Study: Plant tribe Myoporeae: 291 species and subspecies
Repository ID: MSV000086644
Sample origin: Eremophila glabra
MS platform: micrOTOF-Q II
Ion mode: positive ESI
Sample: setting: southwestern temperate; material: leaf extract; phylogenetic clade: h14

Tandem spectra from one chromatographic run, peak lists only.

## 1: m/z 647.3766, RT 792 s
630.4881:2 630.3890:3 629.3746:10 613.3815:2 612.3701:9 611.5198:3 611.3674:21 594.4928:2 594.3658:6 593.3639:17 575.3738:4 555.3120:4 537.2889:2 485.2592:2 317.1974:5 316.2011:20 315.1954:100 298.1819:6 297.1832:23 295.2088:2 271.2005:5 269.1871:2 260.1365:14 259.1320:70 255.1319:2 245.1201:6 231.1183:2 219.1007:12 215.1416:9 206.0893:7 205.0860:40 203.0692:10 191.0727:18 161.0917:2 159.0780:2

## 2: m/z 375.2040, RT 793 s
333.2558:6 316.2044:11 315.1924:37 302.1892:10 297.1839:15 292.2001:9 269.1954:7 259.1653:5 241.1978:15 233.1519:6 215.1030:7 209.1275:7 203.1365:6 202.1311:11 201.1254:69 191.1403:37 177.1200:7 176.1409:6 175.1457:10 175.0783:5 173.1316:10 171.1328:5 161.1351:6 161.0975:6 135.0811:9 133.1018:5 121.1019:11 119.0819:8 113.0929:16 96.0541:12 95.0793:7 95.0491:100 84.0537:6 83.0488:65 67.0526:14 65.0379:5

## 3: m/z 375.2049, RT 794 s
333.2066:9 316.1998:13 315.1956:35 302.1841:14 297.1837:7 292.1993:5 269.1982:10 241.1962:8 237.1458:7 229.1352:5 219.1369:6 213.1252:10 204.1057:6 203.1478:6 202.1357:8 201.1280:44 192.1438:6 191.1392:27 177.1223:9 175.1760:6 175.1472:9 173.1293:9 161.1306:10 147.0831:5 133.0982:13 121.1008:6 119.0858:8 113.0962:15 111.0499:6 109.0994:8 96.0560:7 95.0855:9 95.0499:100 84.0573:6 83.0496:46 67.0543:9

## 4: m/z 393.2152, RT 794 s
377.2581:32 376.2584:100 315.1975:18 298.1660:17 297.1726:57 255.2113:7 255.1523:13 251.1596:18 247.1357:10 238.1573:10 237.1475:29 233.1804:9 233.1458:8 231.1389:10 220.1364:16 219.1372:81 209.1516:21 203.1444:7 201.1271:80 193.1519:12 192.1494:10 191.1436:66 175.1478:38 173.1329:18 171.1126:7 141.0524:9 135.0801:10 133.1021:34 123.1148:10 119.0866:30 113.0957:13 97.0619:6 95.0872:9 95.0487:69 83.0484:23 67.0545:14

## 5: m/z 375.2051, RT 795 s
333.2082:6 316.1991:5 315.1962:26 297.1843:14 287.2024:6 270.1938:4 269.1866:9 241.1961:6 233.1909:4 233.1489:5 231.1396:5 202.1241:5 201.1279:53 193.1543:4 192.1461:6 191.1447:16 189.1238:5 177.1216:6 175.1537:10 175.1103:7 173.1367:9 163.1518:5 159.1169:4 149.0924:5 135.0760:4 133.1031:10 123.0805:4 121.1001:8 119.0862:8 113.0976:9 96.0553:4 95.0824:9 95.0485:100 84.0519:9 83.0488:61 67.0552:11

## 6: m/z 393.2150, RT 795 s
378.2735:10 377.2606:32 376.2613:100 316.1986:15 315.1920:34 297.1738:72 287.1949:13 269.1901:10 255.1583:25 251.1636:19 237.1487:13 231.1337:11 220.1431:15 219.1381:82 209.1628:9 203.1423:9 201.1285:92 192.1466:19 191.1448:93 177.1263:10 175.1467:36 161.0933:9 149.1292:9 147.0803:15 141.0550:15 134.1041:9 133.0992:49 123.0888:12 119.0840:44 113.0995:14 107.0813:11 96.0540:10 95.0858:11 95.0492:74 83.0500:28 67.0558:10

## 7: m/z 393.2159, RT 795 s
377.2657:21 376.2583:100 316.2069:7 315.1947:20 298.1725:13 297.1750:36 287.2081:7 271.1645:7 255.1638:13 252.1640:7 251.1656:19 247.1322:8 237.1484:16 221.1479:8 220.1462:12 219.1376:71 213.1211:6 209.1545:10 203.1351:13 202.1298:7 201.1275:60 192.1492:16 191.1412:95 177.1306:8 175.1481:33 173.1336:18 171.1143:7 159.1140:7 133.1005:34 119.0836:30 113.0945:10 96.0557:8 95.0855:10 95.0502:49 83.0486:17 67.0567:11

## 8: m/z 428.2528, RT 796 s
376.2213:9 375.2150:38 357.2077:8 333.2092:18 316.1996:9 315.1924:35 298.1807:13 297.1740:63 287.1983:9 269.1913:19 255.1608:17 251.1671:13 247.1368:10 241.1975:12 237.1493:41 233.1561:8 231.1394:13 220.1425:9 219.1378:42 209.1539:7 203.1389:8 202.1304:12 201.1273:100 193.1557:8 192.1458:9 191.1446:45 175.1489:33 173.1350:12 165.0878:6 133.1009:25 123.1180:7 119.0842:16 113.0958:48 95.0864:15 95.0485:59 83.0491:7

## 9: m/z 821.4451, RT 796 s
411.2356:7 395.2251:5 394.2314:10 393.3145:9 393.2237:61 377.2324:4 376.2134:24 375.2175:100 358.2815:4 357.2555:6 357.2056:17 334.2103:9 333.2128:21 329.1685:4 323.2448:4 323.1832:11 316.2006:8 315.1927:38 310.1733:8 309.1688:19 305.2090:5 299.1696:4 298.1732:6 297.2544:5 297.1795:39 279.1572:4 255.1573:4 235.1640:6 231.1405:4 205.1530:6 203.1420:7 202.1291:4 201.1270:8 175.1506:13 113.0984:23 95.0536:5

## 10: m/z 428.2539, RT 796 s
376.2213:15 375.2177:49 357.2024:8 333.2063:22 316.2036:9 315.1935:51 298.1821:20 297.1750:86 269.1853:28 255.1595:17 241.1970:14 237.1474:40 233.1530:9 231.1427:17 221.1542:9 219.1382:47 209.1593:12 203.1451:18 202.1308:13 201.1274:100 192.1473:8 191.1447:64 177.1247:10 175.1474:35 175.0773:9 174.1353:8 173.1314:10 161.1281:8 133.1017:20 119.0854:22 113.0965:70 107.0868:11 96.0525:8 95.0877:17 95.0489:78 83.0489:12

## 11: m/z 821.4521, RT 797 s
488.7075:4 411.2292:6 394.2257:13 393.2272:44 376.2171:18 375.2186:100 371.4245:4 359.3419:4 358.2203:5 357.2025:16 347.2225:4 334.2181:7 333.3746:4 333.2131:20 316.1936:4 315.1912:30 310.1661:4 309.1693:20 305.2398:5 305.1953:5 298.1791:7 297.1765:42 263.1567:4 255.1574:6 251.1658:5 247.1160:4 232.1327:5 231.1380:4 205.1732:7 203.1400:8 201.1271:21 191.1468:4 175.1564:12 141.0670:4 119.0878:5 113.1002:13

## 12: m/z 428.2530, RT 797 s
376.2231:17 375.2209:50 357.2095:8 333.2176:14 316.1955:7 315.1931:59 298.1760:15 297.1762:75 269.1977:23 255.1606:23 251.1712:9 247.1388:9 245.1498:11 241.1944:16 238.1517:10 237.1487:32 231.1410:20 220.1395:10 219.1380:45 209.1597:9 203.1431:9 202.1294:20 201.1286:100 192.1468:10 191.1432:71 177.1309:12 175.1492:24 173.1293:10 161.1307:11 133.1002:18 119.0855:17 114.0983:9 113.0956:38 95.0825:14 95.0494:67 67.0553:15

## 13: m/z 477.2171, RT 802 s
313.1705:8 296.1690:7 295.1670:19 269.1897:9 267.1782:6 259.1399:4 257.1158:4 255.1384:3 239.1059:3 213.1253:5 205.0895:6 149.0956:4 148.0474:21 147.1209:5 147.0446:100 119.0490:7 61.0126:4

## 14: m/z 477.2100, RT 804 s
384.1944:5 317.0577:4 313.1779:5 296.1838:6 295.1661:24 269.1852:8 267.1742:8 258.1128:4 257.1353:9 255.1320:6 232.1109:4 213.1180:4 205.0858:9 171.0776:6 148.0474:18 147.0454:100 119.0480:8 70.0773:5

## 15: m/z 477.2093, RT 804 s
313.1650:3 296.1744:5 295.1779:18 269.1900:5 267.1970:3 257.1138:7 206.0788:4 205.0886:11 171.0984:4 148.0470:12 147.0445:100 119.0485:8 91.0584:3

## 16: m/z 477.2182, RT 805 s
363.1973:3 313.1847:5 305.1441:2 296.1711:2 295.1667:12 270.2129:3 269.2126:6 267.1713:7 257.1122:4 253.2379:2 239.1048:4 229.1241:2 214.1191:3 205.0823:12 171.0765:2 163.0340:2 148.0472:6 147.0446:100 119.0494:2 92.0549:3 91.0520:5

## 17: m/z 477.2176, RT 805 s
313.1999:5 296.1805:4 295.1664:14 270.1760:3 269.2634:4 269.1886:10 267.1689:2 257.1209:3 245.1210:5 239.1141:5 225.1008:3 213.1227:4 212.1183:2 205.0901:5 148.0480:5 147.0446:100 119.0480:3 91.0521:3

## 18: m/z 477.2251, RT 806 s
313.1677:5 296.1645:7 295.1702:19 270.1908:3 269.1857:8 267.2749:3 267.1710:5 263.2011:4 259.1400:3 257.1188:8 255.1772:4 253.1591:3 239.1183:8 213.1313:6 205.0918:8 191.1042:5 161.0964:4 148.0491:11 147.0440:100 119.0474:6 109.1035:3 95.0442:3

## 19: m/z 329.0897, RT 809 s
314.1688:14 314.0794:73 311.1747:12 297.0806:21 296.1978:11 296.0716:100 285.8865:15 269.0738:17 268.0757:33 261.1389:12 255.1366:16 245.1137:14 243.1069:11 227.1406:12 227.1041:11 217.1465:13 217.0900:15 215.0697:17 205.0844:20 203.0700:17 191.0708:76 189.0531:12 185.1019:12 177.1345:13 175.1129:11 173.0893:15 159.0827:12 151.0744:19 147.0791:18 145.0964:20 133.0629:12 111.0837:17 95.0833:21 95.0408:12

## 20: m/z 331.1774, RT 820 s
329.1033:100 316.0818:7 315.1952:11 315.0842:26 314.1765:8 314.0801:37 313.1721:6 313.0696:6 311.1685:6 298.1154:8 298.0563:9 297.0726:49 296.0701:57 285.1881:7 271.2063:8 269.1864:10 269.0770:18 268.0775:37 267.1781:14 229.1224:9 227.1413:7 215.1476:7 215.1034:6 205.0883:6 203.1099:25 201.1377:8 197.1333:6 189.0914:8 187.1155:14 175.1431:7 173.0895:12 161.0971:8 159.0845:7 147.0780:6 108.0225:10 81.0707:6

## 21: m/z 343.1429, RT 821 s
343.1460:7 326.1758:9 325.1383:19 307.1389:11 297.1454:7 292.1063:9 289.1215:6 285.1356:7 279.1821:8 279.1375:22 274.1083:6 269.0733:7 265.1173:12 258.0851:7 257.0812:33 256.0640:13 255.0916:6 254.0945:6 251.1386:8 246.0896:16 245.0826:100 244.0711:51 243.0607:35 241.0896:29 232.1017:8 232.0707:7 231.0661:25 229.0804:14 227.0786:8 203.1625:7 203.0665:7 187.1008:9 185.0926:7 121.0711:7 95.0873:19 83.0129:9

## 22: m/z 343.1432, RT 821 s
326.1425:5 325.1385:19 307.1344:8 297.1342:5 291.2792:5 283.1016:5 279.1975:5 279.1386:13 269.1172:5 269.0779:5 265.1152:5 264.1157:7 259.1448:5 258.0893:12 257.0782:22 255.1074:6 255.0612:9 246.0869:13 245.0798:100 245.0269:6 244.0856:21 243.0697:24 242.0954:5 241.1245:6 241.0827:7 232.0810:5 231.0670:15 228.0770:6 227.0651:9 187.1007:5 95.0874:13 93.0684:4 85.0655:7 83.0103:11 81.0333:6 79.0537:4

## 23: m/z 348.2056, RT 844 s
333.2413:4 331.1989:4 313.1842:11 271.2036:6 267.1766:4 257.1905:13 257.1158:5 225.1251:4 217.1246:8 215.1024:14 213.1105:3 211.1092:4 205.1093:4 204.1493:11 204.1110:22 203.1064:100 201.1306:7 201.0880:7 191.1077:4 189.1561:3 189.0935:11 188.1151:4 187.1122:41 187.0754:14 176.1104:8 175.1874:4 175.1102:16 175.0775:10 161.0919:11 161.0558:11 159.0800:14 147.0770:5 133.0616:4 109.1038:7 95.0826:4 81.0680:5

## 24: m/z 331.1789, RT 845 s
295.1767:3 267.1732:4 257.1823:4 229.1221:7 225.1252:10 217.1191:4 215.1076:16 211.1151:8 204.1090:12 203.1063:100 202.1289:4 201.1283:14 201.0936:8 191.0984:4 190.0952:4 189.0920:24 188.1154:6 187.1122:28 187.0767:8 176.1154:6 175.1101:23 175.0767:11 173.0945:7 173.0584:4 171.0775:4 161.0943:27 161.0592:18 160.0811:4 159.0796:22 147.0810:12 145.0655:13 133.0656:13 109.1001:7 97.0663:3 95.0826:4 81.0711:4

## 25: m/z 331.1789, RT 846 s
313.1763:4 295.1684:3 267.1698:5 257.1920:4 229.1206:5 225.1264:6 217.1243:4 216.1051:3 215.1054:21 211.1109:7 204.1112:13 203.1061:100 202.1294:3 201.1281:14 201.0903:7 199.1116:3 190.0953:4 189.0909:23 188.1145:6 187.1114:45 176.1161:3 175.1100:20 175.0759:16 173.0954:8 173.0624:5 162.0994:3 161.0962:27 161.0586:13 160.0828:5 159.0793:31 147.0789:16 145.0650:10 133.0659:11 109.1020:8 97.0655:3 69.0674:3

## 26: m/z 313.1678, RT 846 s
225.1290:11 215.1107:23 211.1126:21 204.1116:10 203.1065:59 201.1236:25 189.0892:38 188.1151:12 187.1114:72 187.0767:14 185.0953:7 176.1148:8 176.0779:9 175.1104:66 175.0744:23 173.0936:21 173.0598:14 172.0869:8 171.0771:9 162.0989:10 161.0948:100 161.0600:53 160.0835:18 159.0801:94 158.0753:12 147.0808:42 146.0696:18 145.0666:60 134.0683:9 133.0647:77 131.0822:12 131.0458:14 121.0629:7 109.1033:7 107.0497:15 105.0689:7

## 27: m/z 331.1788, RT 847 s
267.1790:3 257.1857:3 229.1221:6 225.1304:4 217.1255:3 216.1089:3 215.1073:17 211.1123:5 204.1114:14 203.1073:100 201.1271:19 201.0909:4 190.0979:4 189.0911:22 188.1148:8 187.1119:54 176.1159:5 176.0773:3 175.1119:28 175.0765:18 173.0965:8 173.0616:5 171.0798:3 162.0977:3 161.0956:22 161.0592:16 160.0825:3 159.0803:27 147.0796:10 145.0646:10 133.0644:16 109.1005:5 95.0867:2 81.0680:4 69.0710:3 67.0530:3

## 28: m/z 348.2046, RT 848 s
331.1903:4 313.1811:6 285.1813:2 267.1742:2 257.1897:7 229.1249:3 225.1292:2 217.1179:2 215.1066:12 204.1116:16 203.1065:100 201.1282:5 189.0908:15 188.1127:3 187.1108:28 175.1117:9 175.0758:11 173.0951:2 161.0972:5 161.0583:5 159.0804:6 147.0811:3 145.0626:2 133.0661:2 109.1012:5

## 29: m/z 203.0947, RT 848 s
175.1132:8 174.0605:3 161.0613:3 160.0886:9 159.1143:3 159.0798:7 158.0731:4 157.0754:3 147.0798:5 146.0751:11 145.0665:16 144.0549:3 142.0766:7 141.0758:3 134.0709:5 133.0651:100 132.0559:8 131.0495:8 130.0743:4 121.0653:5 119.0856:5 117.0654:3 116.0582:3 115.0595:5 107.0462:15 106.0716:4 105.0693:43 103.0510:4 93.0689:3 91.0534:3 81.0673:3 79.0532:8 77.0440:4

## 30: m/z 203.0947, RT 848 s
175.1097:6 173.0939:3 172.0883:3 169.0594:4 161.0879:4 161.0584:11 160.0919:7 159.1354:3 159.0790:4 158.0710:3 157.1313:3 155.0628:3 147.0772:10 146.0714:12 145.0656:20 144.0598:3 143.0576:3 134.0973:3 134.0688:8 133.0647:100 131.0453:8 129.0694:12 119.0818:4 117.0723:6 116.0599:3 115.0572:11 107.0475:29 106.0758:8 105.0706:53 104.0553:3 103.0564:3 95.0469:3 93.0795:3 91.0883:3 91.0527:8 79.0533:11

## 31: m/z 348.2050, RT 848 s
331.1910:2 313.1800:6 295.1682:2 267.1705:3 257.1890:6 229.1261:3 225.1250:2 216.1053:2 215.1078:13 204.1088:15 203.1068:100 201.1270:5 201.0913:4 189.0905:16 188.1153:4 187.1113:28 175.1114:9 175.0779:7 173.0940:4 161.0947:7 161.0607:5 159.0811:6 147.0817:4 145.0657:4 133.0655:3 109.1004:3

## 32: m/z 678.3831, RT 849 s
515.2392:2 349.2146:11 348.2167:33 333.1923:3 332.1947:21 331.1914:100 315.1918:3 314.1817:19 313.1798:94 203.1070:6

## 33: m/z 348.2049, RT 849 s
331.1943:3 313.1765:7 267.1753:3 257.1905:7 229.1218:3 215.1069:14 211.1132:2 204.1096:13 203.1067:100 201.1261:7 189.0893:13 188.1161:3 187.1112:26 175.1103:13 175.0760:9 173.0965:2 161.0955:7 161.0599:5 159.0809:7 147.0810:3 145.0636:2 133.0636:3 109.1010:4

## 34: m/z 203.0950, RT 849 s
175.1099:10 171.0508:5 161.0581:6 160.0869:7 159.1173:6 159.0793:5 158.0691:3 157.1013:3 148.0774:4 147.0815:12 146.0745:15 145.0650:22 144.0557:4 143.0669:4 134.0675:9 133.0644:100 132.0590:6 131.0511:6 121.0612:8 119.0811:8 115.0553:6 108.0560:3 107.0477:34 106.0765:6 105.0726:42 91.0528:7 79.0547:10 77.0395:4

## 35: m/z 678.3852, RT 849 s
349.2234:8 348.2176:35 332.1942:24 331.1913:100 314.1833:17 313.1799:91 203.1080:3

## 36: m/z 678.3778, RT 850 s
349.2178:8 348.2173:37 333.1948:2 332.1940:22 331.1896:100 315.1880:4 314.1843:20 313.1800:94 203.1068:6

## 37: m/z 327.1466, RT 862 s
310.1529:4 309.1600:14 294.1172:4 280.0996:5 272.1014:4 271.0968:20 267.1355:13 266.0940:4 259.0981:9 258.0947:5 257.0804:19 254.0842:5 253.0867:19 245.0793:24 244.0764:6 243.0645:12 241.0860:19 240.0815:6 239.1059:4 232.0678:24 231.0639:100 229.0868:8 228.0772:5 227.0707:21 225.1125:5 217.0824:4 211.0759:5 203.0791:6 199.0738:6 187.0698:7 173.0560:5 109.1011:7 95.0855:14 83.0853:4 83.0115:30 69.0704:16

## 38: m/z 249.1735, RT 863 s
217.1577:10 199.1357:6 190.1671:15 189.1644:100 169.1196:5 161.1320:28 160.1211:5 147.1184:22 141.1057:6 133.1014:65 133.0614:7 121.1014:7 121.0634:5 120.0825:5 119.0854:51 109.1029:23 107.0865:20 105.0708:29 95.0854:25 93.0712:22 93.0365:5 91.0531:24 85.0634:6 82.0719:7 81.0708:39 79.0558:11 69.0783:8 67.0512:5

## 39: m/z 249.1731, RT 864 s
217.1561:7 193.1190:4 190.1672:10 189.1635:100 169.1198:3 161.1329:28 161.0994:4 159.1111:4 153.0930:4 149.1371:3 148.1159:7 147.1176:29 147.0776:4 145.1022:3 139.0764:6 135.1130:3 134.1106:7 133.1010:69 121.1000:8 119.0843:47 109.1029:21 108.0836:3 107.0852:30 106.0723:5 105.0694:32 103.0539:3 97.0993:5 95.0853:31 93.0709:22 91.0545:20 87.0425:4 83.0853:5 81.0690:38 79.0534:11 69.0713:11 67.0532:8

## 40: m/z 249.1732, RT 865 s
218.1555:3 217.1571:13 199.1514:5 190.1686:15 189.1644:100 165.0936:3 161.1348:23 161.0909:4 153.0945:4 148.1186:3 147.1147:32 147.0771:3 139.0739:3 134.1058:9 133.1006:63 125.0590:4 121.1018:6 121.0663:6 120.0889:3 119.0856:41 109.1008:25 108.0914:3 107.0846:33 107.0477:3 106.0721:4 105.0695:29 95.0856:29 93.0691:20 93.0330:3 91.0549:24 83.0845:6 81.0705:34 79.0553:10 77.0398:3 69.0682:7 67.0536:5
